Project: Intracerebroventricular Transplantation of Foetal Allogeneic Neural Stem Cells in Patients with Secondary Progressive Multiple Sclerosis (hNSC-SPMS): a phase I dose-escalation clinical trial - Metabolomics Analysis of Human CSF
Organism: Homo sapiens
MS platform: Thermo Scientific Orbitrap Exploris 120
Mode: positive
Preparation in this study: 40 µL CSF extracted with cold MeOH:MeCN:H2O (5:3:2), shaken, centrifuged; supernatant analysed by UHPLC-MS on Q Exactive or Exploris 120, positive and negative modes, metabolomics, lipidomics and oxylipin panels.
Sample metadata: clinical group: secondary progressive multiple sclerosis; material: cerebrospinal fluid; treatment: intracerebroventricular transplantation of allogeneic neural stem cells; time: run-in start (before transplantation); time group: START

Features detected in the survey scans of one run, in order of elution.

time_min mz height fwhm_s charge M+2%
2.02 431.206 4.8e4 2 - -
2.02 367.173 4.1e4 8 - -
2.02 426.218 3.3e5 21 - -
2.02 161.081 3.2e5 1 - -
2.02 185.154 4.2e4 2 - -
2.02 319.152 4.0e4 4 - -
2.02 400.338 3.8e4 7 - -
2.03 199.130 1.3e5 1 - -
2.03 362.853 3.9e4 5 - -
2.03 538.145 5.5e5 7 - -
2.03 628.195 4.8e5 14 1 -
2.03 554.176 3.0e5 17 - -
2.03 230.248 2.9e5 1 - -
2.03 521.118 2.9e5 7 - -
2.03 540.141 1.3e5 6 - -
2.03 453.189 1.3e5 2 1 -
2.03 397.325 8.8e4 10 - -
2.03 631.193 7.0e4 14 - -
2.03 355.278 4.5e4 10 - -
2.04 279.039 6.2e5 1 - -
2.04 227.201 2.4e5 1 - -
2.04 267.193 1.4e5 3 - -
2.04 263.125 1.1e5 2 - -
2.04 253.075 1.1e5 1 - -
2.04 231.093 1.0e5 1 - -
2.04 256.300 8.7e4 1 - -
2.04 321.167 7.4e4 4 - -
2.04 339.141 5.0e4 1 - -
2.04 241.143 4.0e4 11 - -
2.04 415.052 5.3e5 2 1 16
2.04 357.049 2.3e5 2 - -
2.04 237.146 7.8e4 1 - -
2.04 358.048 5.1e4 2 - -
2.04 359.029 4.2e4 2 - -
2.04 183.988 3.9e4 2 - -
2.04 335.183 3.8e4 5 - -
2.05 338.267 1.0e5 2 - -
2.05 265.141 9.3e4 2 - -
2.05 523.115 6.8e4 6 - -
2.05 112.520 6.4e4 1 - -
2.05 447.293 6.3e4 1 - -
2.05 351.214 5.0e4 6 - -
2.05 243.159 5.0e4 1 - -
2.05 541.142 4.6e4 8 - -
2.05 179.143 4.1e4 2 - -
2.05 343.296 4.8e5 1 1 -
2.05 236.162 2.2e5 2 - -
2.05 365.278 2.1e5 1 - -
2.05 311.183 1.8e5 2 - -
2.05 214.180 1.4e5 1 - -
2.05 271.190 6.6e4 2 - -
2.06 209.154 5.1e5 1 - -
2.06 375.212 4.7e5 2 1 -
2.06 186.131 2.7e5 10 - -
2.06 294.075 2.4e5 1 - -
2.06 539.145 2.0e5 7 - -
2.06 780.229 1.8e5 8 1 -
2.06 426.194 7.1e4 1 - -
2.06 365.193 6.6e4 17 - -
2.06 433.171 4.9e4 1 - -
2.06 267.196 4.3e4 8 - -
2.06 741.196 1.7e5 13 - -
2.06 130.522 1.4e5 12 - -
2.06 511.187 1.1e5 1 - -
2.06 287.222 8.3e4 1 - -
2.06 579.174 6.4e4 1 - -
2.06 144.138 4.0e4 2 - -
2.07 302.305 3.7e5 1 1 -
2.07 213.600 3.3e5 1 2 -
2.07 443.199 1.7e5 1 - -
2.07 228.269 1.6e5 2 - -
2.07 318.300 1.1e5 1 - -
2.07 234.114 1.1e5 1 - -
2.07 277.216 9.1e4 2 - -
2.07 411.189 8.0e4 1 - -
2.07 209.117 7.5e4 1 - -
2.07 125.096 5.8e4 1 - -
2.07 277.141 5.6e4 5 - -
2.07 448.291 4.6e4 3 - -
2.07 647.162 4.5e4 1 - -
2.07 387.274 3.6e5 2 1 -
2.07 277.128 2.7e5 1 - -
2.07 258.279 2.6e5 1 - -
2.07 235.130 1.6e5 2 - -
2.07 522.119 1.1e5 8 - -
2.07 407.848 9.7e4 6 2 -
2.07 385.167 8.5e4 1 - -
2.07 185.117 8.1e4 1 - -
2.07 327.142 8.0e4 1 - -
2.07 369.264 6.5e4 1 - -
2.07 496.340 5.5e4 2 - -
2.07 195.138 5.4e4 4 - -
2.07 349.199 5.1e4 5 - -
2.07 300.061 4.4e4 2 - -
2.07 391.284 6.1e5 7 1 -
2.07 206.513 4.5e5 1 - -
2.07 361.036 3.2e5 2 - -
2.07 299.062 2.9e5 2 - -
2.07 407.042 1.7e5 1 - -
2.07 340.053 1.6e5 2 - -
2.07 322.078 1.2e5 2 - -
2.07 786.657 1.2e5 14 - -
2.07 256.300 1.1e5 1 - -
2.07 341.051 1.0e5 2 - -
2.07 370.992 9.4e4 2 - -
2.07 281.051 8.0e4 3 - -
2.07 316.285 7.7e4 1 - -
2.07 451.230 6.7e4 2 - -
2.07 412.018 5.8e4 2 - -
2.07 338.342 5.6e4 19 - -
2.07 301.059 4.9e4 2 - -
2.07 341.157 4.7e4 2 - -
2.07 380.322 4.2e4 4 - -
2.08 413.266 5.5e5 6 1 -
2.08 543.100 3.0e5 6 1 27
2.08 742.196 1.3e5 10 1 46
2.08 924.271 1.0e5 6 - -
2.08 205.017 6.4e4 11 - -
2.08 815.692 5.3e4 11 - -
2.08 341.262 4.8e4 5 - -
2.08 146.081 3.8e4 8 - -
2.08 407.346 1.8e5 6 - -
2.08 85.076 1.5e5 3 - -
2.08 99.014 1.3e5 1 - -
2.08 397.834 1.1e5 7 - -
2.08 293.172 8.5e4 3 - -
2.08 199.169 8.0e4 1 - -
2.08 800.161 6.8e4 9 - -
2.08 101.071 4.5e4 4 - -
2.08 291.157 4.5e4 7 - -
2.09 309.086 3.2e5 1 - -
2.09 149.023 2.3e5 1 - -
2.09 161.081 1.8e5 2 - -
2.09 371.317 8.6e4 8 - -
2.09 211.133 8.2e4 3 - -
2.09 300.290 4.7e4 1 - -
2.09 214.253 4.3e4 2 - -
2.09 155.143 4.2e4 6 - -
2.09 151.112 4.1e4 13 - -
2.09 633.151 5.3e5 14 1 34
2.09 130.533 2.1e5 13 - -
2.09 406.338 1.6e5 7 2 -
2.09 399.236 6.9e4 1 - -
2.09 385.183 6.9e4 1 - -
2.09 804.265 6.7e4 7 1 50
2.09 692.835 4.7e4 11 - -
2.09 241.216 4.1e4 3 - -
2.10 270.316 4.7e5 1 1 -
2.10 136.022 2.4e5 1 - -
2.10 397.333 1.6e5 7 - -
2.10 393.330 1.2e5 5 2 -
2.10 799.669 7.2e4 11 - -
2.10 610.185 6.5e4 6 1 -
2.10 536.166 6.5e4 6 1 -
2.10 279.157 4.8e4 12 - -
2.10 163.075 4.5e4 1 - -
2.10 385.333 3.9e4 4 - -
2.10 261.110 6.3e5 1 1 -
2.10 784.186 4.9e5 10 1 16
2.10 398.341 1.9e5 7 2 -
2.10 384.325 1.6e5 7 2 -
2.10 435.235 1.4e5 1 - -
2.10 451.173 6.7e4 1 - -
2.11 797.162 2.0e5 8 1 59
2.11 688.162 1.9e5 3 1 -
2.11 374.327 1.1e5 1 - -
2.11 505.335 6.2e4 1 - -
2.11 155.107 5.7e4 3 - -
2.11 215.053 1.0e5 1 - -
2.11 434.306 6.5e4 11 - -
2.11 211.169 6.1e4 2 - -
2.11 391.209 5.3e4 1 - -
2.11 152.071 5.0e4 1 - -
2.11 193.159 4.6e4 2 - -
2.11 159.969 2.9e5 1 - -
2.11 113.071 2.0e5 1 - -
2.11 191.164 1.0e5 1 - -
2.11 608.877 8.8e4 9 - -
2.12 498.902 5.7e5 1 1 -
2.12 218.920 4.2e5 1 - -
2.12 372.882 3.0e5 1 - -
2.12 352.898 3.0e5 2 - -
2.12 566.889 2.9e5 1 - -
2.12 760.586 2.4e5 12 1 18
2.12 419.024 2.3e5 1 - -
2.12 634.876 1.5e5 1 - -
2.12 540.890 1.4e5 7 - -
2.12 406.953 1.3e5 1 - -
2.12 556.860 1.1e5 2 - -
2.12 284.910 1.1e5 2 - -
2.12 702.864 9.9e4 6 - -
2.12 422.882 8.2e4 3 - -
2.12 624.848 6.7e4 1 - -
2.12 542.928 6.3e4 2 - -
2.12 306.895 6.2e4 2 - -
2.12 758.570 6.1e4 13 - -
2.12 770.851 6.0e4 2 - -
2.12 808.584 5.9e4 2 - -
2.12 760.641 5.7e4 3 - -
2.12 425.966 5.6e4 1 - -
